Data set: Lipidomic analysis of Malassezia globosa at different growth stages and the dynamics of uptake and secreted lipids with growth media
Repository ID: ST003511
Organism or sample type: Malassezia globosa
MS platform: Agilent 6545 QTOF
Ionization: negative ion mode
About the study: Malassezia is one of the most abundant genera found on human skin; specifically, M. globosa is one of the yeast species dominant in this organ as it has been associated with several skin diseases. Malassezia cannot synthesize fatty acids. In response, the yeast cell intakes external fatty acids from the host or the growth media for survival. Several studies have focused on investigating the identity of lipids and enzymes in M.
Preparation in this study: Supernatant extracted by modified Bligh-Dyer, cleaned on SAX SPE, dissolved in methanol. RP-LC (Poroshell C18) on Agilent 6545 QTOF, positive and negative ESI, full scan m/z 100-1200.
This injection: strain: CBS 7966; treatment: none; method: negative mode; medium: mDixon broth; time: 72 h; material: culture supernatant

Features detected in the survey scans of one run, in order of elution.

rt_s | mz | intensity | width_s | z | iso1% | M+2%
315 | 219.031 | 1.1e3 | 3 | - | - | -
315 | 104.020 | 1.2e3 | 2 | - | - | -
318 | 246.027 | 1.3e3 | 9 | - | - | -
321 | 190.020 | 1.1e3 | 1 | - | - | -
322 | 104.997 | 9.5e2 | 6 | - | - | -
325 | 247.025 | 1.0e3 | 24 | - | - | -
326 | 207.011 | 1.0e3 | 8 | - | - | -
326 | 191.016 | 9.6e2 | 14 | - | - | -
328 | 218.032 | 1.2e3 | 4 | - | - | -
329 | 284.268 | 1.1e3 | 4 | - | - | -
330 | 116.026 | 1.4e3 | 6 | - | - | -
330 | 146.967 | 1.1e3 | 2 | - | - | -
331 | 955.970 | 1.9e3 | 3 | - | - | -
332 | 129.021 | 1.2e3 | 6 | - | - | -
335 | 107.025 | 1.3e3 | 4 | - | - | -
336 | 157.872 | 9.8e2 | 9 | - | - | -
337 | 217.036 | 1.0e3 | 6 | - | - | -
337 | 221.800 | 1.0e3 | 5 | - | - | -
340 | 121.041 | 1.1e3 | 4 | - | - | -
341 | 221.024 | 1.2e3 | 9 | - | - | -
341 | 112.007 | 9.7e2 | 4 | - | - | -
343 | 284.269 | 1.0e3 | 5 | - | - | -
343 | 235.024 | 9.7e2 | 4 | - | - | -
344 | 114.936 | 9.8e2 | 5 | - | - | -
346 | 247.024 | 1.4e3 | 14 | - | - | -
346 | 245.030 | 1.0e3 | 4 | - | - | -
347 | 177.017 | 1.2e3 | 15 | - | - | -
348 | 132.013 | 1.6e3 | 4 | - | - | -
348 | 116.026 | 1.4e3 | 5 | - | - | -
350 | 105.017 | 1.7e3 | 3 | - | - | -
350 | 179.014 | 9.2e2 | 5 | - | - | -
353 | 175.022 | 1.5e3 | 2 | - | - | -
354 | 176.020 | 1.0e3 | 7 | - | - | -
355 | 187.003 | 1.3e3 | 2 | - | - | -
355 | 428.303 | 1.4e3 | 2 | 1 | 35 | -
356 | 403.283 | 1.2e3 | 4 | - | - | -
356 | 408.275 | 1.1e3 | 4 | - | - | -
357 | 255.234 | 9.9e2 | 8 | - | - | -
359 | 180.924 | 1.0e3 | 2 | - | - | -
359 | 969.007 | 1.1e3 | 4 | - | - | -
360 | 247.024 | 1.3e3 | 4 | - | - | -
360 | 174.828 | 1.6e3 | 6 | - | - | -
360 | 246.027 | 1.5e3 | 2 | - | - | -
360 | 107.025 | 1.1e3 | 2 | - | - | -
360 | 132.013 | 1.6e3 | 8 | - | - | -
361 | 207.010 | 1.2e3 | 5 | - | - | -
363 | 248.025 | 1.6e3 | 6 | - | - | -
363 | 161.004 | 1.3e3 | 3 | - | - | -
364 | 231.013 | 1.0e3 | 8 | - | - | -
365 | 232.012 | 1.6e3 | 10 | - | - | -
366 | 146.012 | 1.2e3 | 11 | - | - | -
366 | 156.014 | 9.3e2 | 9 | - | - | -
367 | 191.016 | 9.4e2 | 4 | - | - | -
367 | 109.041 | 1.3e3 | 2 | - | - | -
367 | 143.902 | 9.8e2 | 3 | - | - | -
368 | 186.007 | 1.3e3 | 4 | - | - | -
369 | 247.024 | 1.3e3 | 13 | - | - | -
369 | 177.017 | 1.1e3 | 9 | - | - | -
370 | 119.025 | 9.7e2 | 5 | - | - | -
370 | 220.028 | 1.6e3 | 10 | - | - | -
371 | 182.988 | 1.5e3 | 17 | - | - | -
371 | 130.000 | 1.9e3 | 4 | - | - | -
371 | 217.035 | 1.1e3 | 4 | - | - | -
372 | 112.007 | 1.0e3 | 4 | - | - | -
372 | 206.014 | 9.3e2 | 5 | - | - | -
372 | 253.218 | 1.4e3 | 5 | - | - | -
373 | 113.003 | 1.4e3 | 6 | - | - | -
374 | 187.003 | 1.4e3 | 15 | - | - | -
375 | 371.263 | 2.4e3 | 4 | - | - | -
375 | 429.266 | 1.3e3 | 4 | - | - | -
375 | 218.032 | 1.2e3 | 7 | - | - | -
375 | 456.283 | 1.0e3 | 5 | - | - | -
376 | 325.257 | 2.3e3 | 4 | - | - | -
376 | 385.260 | 1.5e3 | 4 | - | - | -
376 | 457.279 | 1.4e3 | 5 | - | - | -
376 | 412.275 | 2.5e3 | 3 | - | - | -
376 | 607.515 | 1.9e3 | 2 | 1 | 32 | -
376 | 414.273 | 2.0e3 | 4 | - | - | -
376 | 428.270 | 9.6e2 | 4 | - | - | -
377 | 174.007 | 1.9e3 | 11 | - | - | -
377 | 387.276 | 1.2e3 | 4 | - | - | -
377 | 370.267 | 1.0e3 | 4 | - | - | -
378 | 262.038 | 9.6e2 | 7 | - | - | -
379 | 109.041 | 2.1e3 | 1 | - | - | -
379 | 245.030 | 1.1e3 | 12 | - | - | -
379 | 174.024 | 1.5e3 | 8 | - | - | -
379 | 177.017 | 1.1e3 | 5 | - | - | -
379 | 173.028 | 9.4e2 | 8 | - | - | -
379 | 290.034 | 1.3e3 | 3 | - | - | -
380 | 201.023 | 1.6e3 | 14 | - | - | -
380 | 129.021 | 1.5e3 | 7 | - | - | -
380 | 148.008 | 1.0e3 | 2 | - | - | -
380 | 206.016 | 9.9e2 | 8 | - | - | -
381 | 249.021 | 1.5e3 | 5 | - | - | -
381 | 380.319 | 9.7e2 | 3 | - | - | -
382 | 176.020 | 1.1e3 | 4 | - | - | -
382 | 246.026 | 1.5e3 | 6 | - | - | -
383 | 247.025 | 1.2e3 | 9 | - | - | -
383 | 130.000 | 2.0e3 | 4 | - | - | -
384 | 284.269 | 9.6e2 | 15 | - | - | -
